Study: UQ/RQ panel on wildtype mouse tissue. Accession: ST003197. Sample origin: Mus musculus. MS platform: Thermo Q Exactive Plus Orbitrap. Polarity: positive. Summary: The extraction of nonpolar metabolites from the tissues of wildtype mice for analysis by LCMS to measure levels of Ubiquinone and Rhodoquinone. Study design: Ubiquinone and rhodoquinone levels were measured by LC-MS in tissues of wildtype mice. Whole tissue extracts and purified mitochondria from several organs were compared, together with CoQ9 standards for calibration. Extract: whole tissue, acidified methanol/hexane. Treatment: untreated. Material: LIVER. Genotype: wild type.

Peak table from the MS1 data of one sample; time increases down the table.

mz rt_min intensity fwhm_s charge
786.626 0.03 2.6e4 3 -
786.603 0.06 2.4e4 3 -
704.574 0.08 1.6e4 17 -
786.625 0.09 2.6e4 2 -
786.625 0.12 2.6e4 2 -
876.555 0.13 1.6e4 9 -
760.591 0.13 1.8e4 18 -
786.603 0.15 2.3e4 1 -
623.507 0.20 1.8e4 2 -
762.519 0.36 1.9e4 2 -
652.540 0.36 1.9e4 2 -
815.541 0.38 2.5e4 9 -
788.519 0.46 3.6e4 1 -
876.551 0.47 1.8e4 21 1
810.586 0.47 2.6e4 3 -
830.506 0.47 2.2e4 8 1
813.519 0.47 2.2e4 4 -
782.571 0.47 1.6e4 2 -
746.546 0.47 1.6e4 2 -
692.522 0.47 1.5e4 5 -
804.561 0.47 3.2e4 4 -
775.549 0.47 2.7e4 3 -
771.564 0.47 2.4e4 3 -
840.550 0.47 2.2e4 1 1
762.521 0.47 3.9e4 3 -
623.504 0.47 3.1e4 5 -
760.592 0.47 2.9e4 5 -
817.445 0.47 2.7e4 1 -
708.503 0.47 2.7e4 3 1
605.549 0.47 2.3e4 5 -
678.478 0.47 2.3e4 3 1
811.601 0.47 1.8e4 2 -
761.586 0.47 1.6e4 4 -
792.859 0.48 2.3e4 3 -
792.250 0.48 2.2e4 4 -
644.496 0.48 2.0e4 3 -
792.310 0.48 1.7e4 3 -
779.544 0.48 4.2e4 4 -
756.551 0.48 4.0e4 4 1
745.550 0.48 3.7e4 4 -
620.440 0.48 3.0e4 3 -
722.509 0.48 2.5e4 4 1
739.517 0.48 2.3e4 5 -
833.444 0.48 2.0e4 3 1
917.571 0.48 1.9e4 1 -
613.518 0.48 1.8e4 3 -
688.520 0.48 1.7e4 2 -
809.510 0.48 2.6e4 7 -
634.453 0.48 2.4e4 4 -
836.533 0.48 2.2e4 4 -
792.798 0.48 1.8e4 3 -
704.574 0.48 2.1e4 5 -
608.387 0.48 2.1e4 1 -
762.513 0.49 2.6e4 1 -
885.553 0.49 1.9e4 3 -
810.583 0.49 1.8e4 1 -
604.537 0.49 1.7e4 6 -
836.525 0.50 2.3e4 3 -
836.525 0.62 1.7e4 4 1
911.555 0.62 1.6e4 34 -
626.523 0.63 2.1e4 27 -
738.516 0.63 2.5e4 4 -
701.532 0.63 1.6e4 8 -
752.553 0.63 4.1e4 16 -
703.578 0.63 3.2e4 54 -
788.496 0.63 2.1e4 5 -
778.545 0.64 3.7e4 55 -
700.529 0.64 3.7e4 9 -
725.532 0.64 3.6e4 21 -
727.547 0.64 1.6e4 3 1
774.546 0.64 1.7e4 8 -
748.527 0.65 2.4e4 9 -
804.561 0.65 2.2e4 10 -
760.589 0.65 1.9e4 26 -
777.563 0.65 1.8e4 6 -
625.519 0.66 4.2e4 48 -
756.553 0.66 2.1e4 7 -
779.547 0.67 1.8e4 18 -
616.463 0.67 2.1e4 2 -
762.519 0.68 1.8e4 7 -
731.539 0.69 2.2e4 31 -
753.559 0.69 1.8e4 15 -
812.507 0.70 2.0e4 8 -
722.509 0.70 1.6e4 15 -
732.548 0.72 1.6e4 7 -
906.601 0.72 3.5e4 18 -
620.441 0.72 1.7e4 6 -
902.580 0.73 2.2e4 13 1
738.524 0.73 1.9e4 2 -
833.440 0.74 3.3e4 4 1
925.517 0.75 2.9e4 5 -
806.505 0.76 2.5e4 6 1
831.510 0.77 2.3e4 5 -
788.494 0.77 2.2e4 2 -
788.514 0.78 1.9e4 4 -
777.561 0.79 1.7e4 6 -
738.520 0.80 2.4e4 10 -
756.557 0.81 2.1e4 26 1
777.565 0.82 1.6e4 2 -
885.548 0.83 1.7e4 18 1
805.564 0.85 1.6e4 2 -
840.560 0.86 1.6e4 5 1
806.500 0.87 1.8e4 2 -
688.580 0.88 2.2e4 2 -
820.578 0.88 1.6e4 11 -
619.521 0.89 1.7e4 2 1
652.536 0.90 3.9e4 50 -
788.492 0.90 1.6e4 1 -
727.545 0.90 1.6e4 2 -
779.548 0.91 1.8e4 10 -
786.616 0.93 2.9e4 69 -
738.531 0.93 2.6e4 24 -
727.550 0.94 2.0e4 48 -
773.498 0.94 1.6e4 1 -
816.546 0.95 2.1e4 49 -
876.521 0.95 1.7e4 3 -
820.587 0.96 1.8e4 3 -
837.532 0.96 1.7e4 21 -
807.510 0.97 1.6e4 6 -
788.511 0.97 1.6e4 5 -
772.559 1.02 1.7e4 7 -
876.525 1.02 1.6e4 16 1
788.513 1.02 1.5e4 4 -
788.620 1.03 1.7e4 24 1
688.523 1.03 1.6e4 4 -
708.500 1.05 1.8e4 7 -
644.495 1.06 1.9e4 6 -
634.451 1.07 1.6e4 48 -
788.506 1.08 1.6e4 2 -
760.593 1.12 3.3e4 1 1
605.549 1.12 3.2e4 2 1
641.366 1.12 3.0e4 2 -
734.568 1.12 2.5e4 1 -
772.563 1.12 1.8e4 5 -
680.479 1.12 2.1e4 2 1
738.525 1.13 2.1e4 2 -
702.537 1.13 1.8e4 4 -
854.570 1.13 1.8e4 3 1
725.531 1.15 2.1e4 18 -
889.574 1.16 2.3e4 77 -
731.536 1.16 1.7e4 2 -
658.509 1.17 1.9e4 4 1
753.558 1.20 1.8e4 5 -
614.484 1.21 2.4e4 4 1
756.559 1.21 1.9e4 4 -
854.573 1.21 1.8e4 7 -
760.587 1.21 1.9e4 23 -
762.518 1.21 1.5e4 16 -
758.224 1.21 2.0e4 39 -
784.502 1.22 1.9e4 3 -
760.596 1.22 1.5e4 2 -
856.529 1.23 2.2e4 16 -
856.525 1.26 2.2e4 1 -
830.512 1.27 2.3e4 10 1
784.503 1.27 2.2e4 2 -
758.231 1.30 2.0e4 2 -
820.578 1.30 1.8e4 42 -
653.546 1.30 1.8e4 84 -
738.534 1.31 2.1e4 5 -
822.471 1.31 2.2e4 13 -
859.526 1.31 1.9e4 26 -
784.514 1.31 2.0e4 19 -
756.553 1.32 1.6e4 3 -
769.849 1.32 1.6e4 18 -
753.557 1.32 1.5e4 8 -
854.558 1.33 1.7e4 2 -
813.521 1.34 2.9e4 40 -
788.619 1.34 1.7e4 10 -
769.266 1.35 2.0e4 1 -
738.524 1.35 1.9e4 3 -
868.478 1.36 2.8e4 62 -
822.476 1.36 1.9e4 2 -
854.572 1.37 1.9e4 3 -
769.266 1.37 2.0e4 2 -
869.482 1.37 1.6e4 17 -
830.514 1.38 2.3e4 3 -
738.528 1.39 1.8e4 10 -
885.544 1.40 2.2e4 26 -
815.538 1.42 3.4e4 2 -
769.266 1.43 2.1e4 1 -
753.560 1.43 1.7e4 8 -
768.929 1.44 1.5e4 3 -
756.564 1.44 1.7e4 2 -
854.561 1.44 1.6e4 3 -
830.507 1.45 2.3e4 1 -
859.539 1.46 1.6e4 2 -
906.615 1.46 2.2e4 13 -
662.439 1.46 1.7e4 6 -
858.516 1.46 1.7e4 2 -
768.322 1.47 3.9e4 72 -
822.470 1.47 2.2e4 15 -
769.265 1.48 1.9e4 1 -
856.528 1.48 2.4e4 27 -
854.576 1.48 2.0e4 1 -
816.547 1.49 2.0e4 12 -
788.619 1.49 1.5e4 7 -
784.504 1.49 2.3e4 11 -
781.558 1.49 2.1e4 48 1
854.562 1.50 1.7e4 2 -
768.847 1.51 4.1e4 84 -
756.556 1.52 1.7e4 6 -
854.571 1.52 1.8e4 1 1
768.786 1.53 3.1e4 67 -
858.539 1.53 1.8e4 4 -
768.930 1.53 1.6e4 2 -
830.521 1.54 2.1e4 4 -
854.557 1.54 1.6e4 1 -
769.850 1.55 1.9e4 45 -
830.519 1.55 2.1e4 4 -
738.528 1.56 1.7e4 11 -
769.266 1.56 1.9e4 2 -
768.264 1.58 4.3e4 82 -
828.515 1.58 1.5e4 19 -
699.406 1.59 2.0e4 4 1
698.403 1.60 4.1e4 4 -
822.466 1.61 2.0e4 1 -
779.548 1.62 1.9e4 10 -
830.534 1.62 2.1e4 2 -
885.540 1.63 2.0e4 8 -
822.473 1.64 2.0e4 3 -
859.532 1.64 2.5e4 5 -
657.205 1.65 1.8e4 8 -
884.533 1.65 1.6e4 2 -
830.531 1.65 1.6e4 1 -
617.181 1.65 2.7e4 10 -
788.620 1.65 1.6e4 13 -
760.585 1.66 1.6e4 19 -
884.528 1.66 1.7e4 7 -
751.542 1.66 1.6e4 1 -
788.514 1.66 1.5e4 10 -
779.542 1.67 2.1e4 8 -
860.536 1.67 2.5e4 1 -
920.483 1.67 1.6e4 9 -
839.529 1.67 2.0e4 8 -
859.528 1.68 2.7e4 8 -
822.467 1.68 1.8e4 2 -
824.475 1.68 2.2e4 13 -
858.521 1.69 3.6e4 11 -
860.527 1.69 2.5e4 10 -
748.485 1.69 1.8e4 2 -
780.037 1.69 1.8e4 6 -
747.469 1.69 2.7e4 5 -
826.472 1.69 2.1e4 5 -
786.603 1.69 1.7e4 1 -
825.473 1.70 2.2e4 15 -
830.533 1.70 1.8e4 2 -
869.482 1.70 1.8e4 27 1
748.499 1.71 1.6e4 3 -
781.564 1.74 1.9e4 2 -
856.528 1.75 2.2e4 15 -
854.563 1.75 2.0e4 10 -
874.491 1.75 1.5e4 23 -
753.568 1.76 1.6e4 1 -
826.469 1.76 1.6e4 2 -
925.513 1.77 1.6e4 18 1
856.534 1.78 1.5e4 1 -
858.514 1.78 2.0e4 1 -
830.543 1.79 2.1e4 5 -
763.458 1.80 2.5e4 14 -
854.551 1.80 1.6e4 2 -
822.472 1.81 2.2e4 20 1
830.554 1.84 2.5e4 4 -
778.551 1.85 2.8e4 10 -
836.533 1.85 2.7e4 38 -
854.561 1.86 1.7e4 1 1
858.533 1.87 2.0e4 1 -
810.509 1.87 1.6e4 2 -
703.577 1.87 1.7e4 7 -
760.593 1.90 1.7e4 2 -
854.575 1.90 1.9e4 2 -
813.513 1.92 2.1e4 1 -
854.559 1.92 1.6e4 2 -
816.548 1.93 2.0e4 19 -
788.637 1.93 1.6e4 1 -
703.572 1.93 1.6e4 4 -
858.536 1.94 1.9e4 4 -
813.520 1.94 2.7e4 34 -
747.572 1.95 1.6e4 3 -
854.573 1.96 1.8e4 4 -
760.587 1.97 1.7e4 12 1
856.528 1.98 1.7e4 4 -
703.577 2.00 1.6e4 3 -
788.633 2.01 1.9e4 3 -
806.518 2.02 3.7e4 1 -
859.540 2.03 1.6e4 1 -
810.527 2.04 1.6e4 6 -
831.578 2.05 1.6e4 1 -
703.575 2.05 1.6e4 4 -
806.517 2.09 3.6e4 2 -
747.572 2.09 2.0e4 7 -
810.528 2.09 1.9e4 7 -
828.517 2.12 1.5e4 6 -
760.595 2.13 2.4e4 1 -
761.588 2.13 1.7e4 2 -
701.411 2.13 1.7e4 4 -
708.506 2.13 2.2e4 5 1
856.529 2.14 1.7e4 13 -
703.571 2.14 1.6e4 8 -
778.556 2.14 3.4e4 20 -
859.530 2.14 1.8e4 13 -
788.513 2.15 1.7e4 16 -
906.613 2.15 2.5e4 48 -
788.619 2.17 1.8e4 7 -
854.570 2.18 1.5e4 2 -
810.507 2.19 1.7e4 1 -
788.639 2.21 1.8e4 2 -
810.525 2.21 1.8e4 2 -
806.518 2.22 3.2e4 3 -
859.538 2.22 1.8e4 1 -
810.510 2.22 1.7e4 1 -
788.619 2.23 1.7e4 2 -
858.516 2.23 1.5e4 25 -
859.531 2.23 1.8e4 20 -
806.540 2.25 3.4e4 7 -
782.571 2.26 1.9e4 12 -
807.496 2.26 1.8e4 2 -
788.619 2.28 1.7e4 1 -
810.529 2.31 2.2e4 2 -
703.575 2.31 1.7e4 2 -
856.528 2.32 1.6e4 9 -
786.612 2.32 2.9e4 106 -
788.638 2.32 1.8e4 7 -
760.585 2.34 1.5e4 8 -
760.589 2.35 1.7e4 6 -
788.618 2.37 1.6e4 1 -
810.545 2.38 1.7e4 2 -
813.515 2.41 2.0e4 25 -
807.586 2.41 1.7e4 2 -
856.530 2.42 1.7e4 15 1
810.515 2.42 1.7e4 1 -
806.548 2.43 3.5e4 5 -
807.564 2.43 1.6e4 1 -
885.543 2.44 1.6e4 106 1
806.554 2.45 4.2e4 2 -
788.637 2.45 1.9e4 7 -
703.566 2.48 1.6e4 10 -
734.572 2.49 1.9e4 6 -
906.611 2.51 2.6e4 76 -
810.528 2.51 1.8e4 2 -
717.526 2.51 1.6e4 2 -
717.530 2.51 2.0e4 45 -
760.585 2.53 1.5e4 5 -
680.481 2.54 4.0e4 2 -
708.507 2.54 3.7e4 5 -
788.637 2.55 1.9e4 7 -
641.367 2.57 1.5e4 5 -
703.568 2.58 1.7e4 7 -
812.528 2.59 3.5e4 4 -
812.509 2.59 3.5e4 2 -
760.590 2.61 1.7e4 2 -
760.593 2.62 1.7e4 2 -
788.636 2.64 2.2e4 5 -
760.600 2.65 1.6e4 1 -
810.521 2.65 2.0e4 4 -
760.583 2.66 1.6e4 2 -
834.532 2.68 2.0e4 51 -
812.527 2.69 2.9e4 3 -
703.562 2.72 1.8e4 7 -
859.533 2.72 1.7e4 48 -
802.538 2.72 1.6e4 8 -
772.564 2.72 1.9e4 2 -
812.534 2.73 3.0e4 2 -
810.517 2.73 1.9e4 2 -
810.527 2.75 1.9e4 2 1
779.569 2.75 1.6e4 19 -
813.516 2.77 1.8e4 3 -
760.590 2.79 1.6e4 8 -
812.535 2.79 2.9e4 3 -
758.225 2.79 2.3e4 126 -
703.567 2.81 1.7e4 2 -
836.536 2.81 1.7e4 32 -
783.568 2.82 1.7e4 8 -
812.539 2.83 2.7e4 2 1
760.593 2.85 1.7e4 4 -
703.557 2.85 1.9e4 4 -
812.543 2.86 3.0e4 14 -
760.595 2.89 1.8e4 3 -
785.516 2.90 1.6e4 58 -
768.847 2.92 1.6e4 2 -
810.519 2.94 2.2e4 10 -
708.506 2.95 3.9e4 5 1
680.482 2.96 3.9e4 1 1
641.366 2.96 1.9e4 4 -
685.392 2.96 1.8e4 1 -
703.558 2.96 1.7e4 10 -
784.505 2.96 3.2e4 97 -
810.517 2.97 2.2e4 1 -
852.505 2.98 1.7e4 2 -
834.533 2.99 1.8e4 37 -
760.586 2.99 1.5e4 3 -
828.522 3.00 1.6e4 9 1
702.542 3.02 2.5e4 75 -
810.518 3.07 2.4e4 7 -
812.547 3.09 2.6e4 6 -
760.604 3.11 1.8e4 6 -
703.558 3.16 1.8e4 26 -
812.570 3.28 2.7e4 15 -
786.606 3.53 2.1e4 3 -
784.523 3.56 2.5e4 31 -
685.397 3.56 1.6e4 6 -
